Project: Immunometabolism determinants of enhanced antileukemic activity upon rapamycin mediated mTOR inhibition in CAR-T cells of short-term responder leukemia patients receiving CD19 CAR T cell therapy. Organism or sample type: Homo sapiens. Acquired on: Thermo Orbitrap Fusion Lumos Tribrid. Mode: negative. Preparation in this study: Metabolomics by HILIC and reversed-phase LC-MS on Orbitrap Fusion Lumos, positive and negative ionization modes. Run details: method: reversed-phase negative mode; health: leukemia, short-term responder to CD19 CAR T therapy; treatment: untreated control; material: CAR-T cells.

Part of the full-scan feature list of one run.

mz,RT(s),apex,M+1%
420.0988,94,7.5e4,-
370.9427,94,7.4e4,-
124.8913,94,7.2e4,-
378.9747,94,7.2e4,-
348.1681,95,5.6e5,13
114.9342,95,4.2e5,-
288.9576,95,4.1e5,-
207.0444,95,3.8e5,-
270.0521,95,3.6e5,-
278.0600,95,3.3e5,-
141.9126,95,3.0e5,-
259.0156,95,2.9e5,-
135.8948,95,2.9e5,-
394.1736,95,2.6e5,-
123.9464,95,2.4e5,-
400.1397,95,2.2e5,-
338.1395,95,2.2e5,-
132.9235,95,2.2e5,-
122.8942,95,2.1e5,-
170.8710,95,1.8e5,-
351.1764,95,1.7e5,-
416.1559,95,1.3e5,21
473.2974,95,1.3e5,-
216.8538,95,1.3e5,-
126.8811,95,1.2e5,-
215.0257,95,1.2e5,-
143.9097,95,1.2e5,-
103.9203,95,1.1e5,-
406.1271,95,1.1e5,-
225.0546,95,1.1e5,-
458.0986,95,1.0e5,-
272.0526,95,9.7e4,-
102.9569,95,9.1e4,-
162.8936,95,8.8e4,-
337.0558,95,8.6e4,-
243.0212,95,8.4e4,-
330.9462,95,8.3e4,-
123.9020,95,8.3e4,-
468.1273,95,8.3e4,-
182.0806,95,8.0e4,-
282.9681,95,8.0e4,-
344.9749,95,7.9e4,-
224.0471,95,7.5e4,-
156.8955,95,7.5e4,-
128.8782,95,7.3e4,-
628.0567,95,4.1e5,19
269.0444,95,3.7e5,-
321.0161,95,1.6e5,-
315.0502,95,1.2e5,-
180.9734,95,8.7e4,-
261.0126,95,8.5e4,-
389.0035,95,7.5e4,-
115.9208,96,5.0e5,-
658.9864,96,1.7e5,24
144.9235,96,3.7e5,-
100.9337,96,3.7e5,-
166.0180,96,3.0e5,-
402.9694,96,2.8e5,-
163.8975,96,1.7e5,-
501.0697,96,1.7e5,30
119.9075,96,1.3e5,-
173.9262,96,1.1e5,-
137.8991,96,1.0e5,-
500.9462,96,9.6e4,51
134.8653,96,9.5e4,-
404.9666,96,8.7e4,-
129.9364,96,8.7e4,-
449.8906,96,7.7e4,-
442.9877,97,5.3e5,-
411.9171,97,2.0e5,-
560.0723,97,1.0e5,-
582.0551,97,9.2e4,-
464.9704,97,8.7e4,-
391.0161,98,7.3e5,13
421.0058,98,7.3e5,10
345.0112,98,5.8e5,22
647.0650,98,5.5e5,20
523.9731,98,2.5e5,-
524.0965,98,2.2e5,30
412.9982,98,1.9e5,-
669.0469,98,1.9e5,-
483.8703,98,1.8e5,-
485.8674,98,1.6e5,-
447.8938,98,1.5e5,-
462.9467,98,1.1e5,-
412.9239,98,9.2e4,-
525.9707,98,8.9e4,-
280.0227,98,8.8e4,-
592.0837,98,8.3e4,-
421.9460,98,4.1e5,-
470.9208,98,3.4e5,28
773.0591,98,2.8e5,22
472.0020,98,2.6e5,-
813.0776,98,2.3e5,26
532.9211,98,1.7e5,40
565.9396,98,1.7e5,20
723.0034,98,1.6e5,42
835.0597,98,1.5e5,28
563.9918,98,1.4e5,-
758.9799,98,1.2e5,-
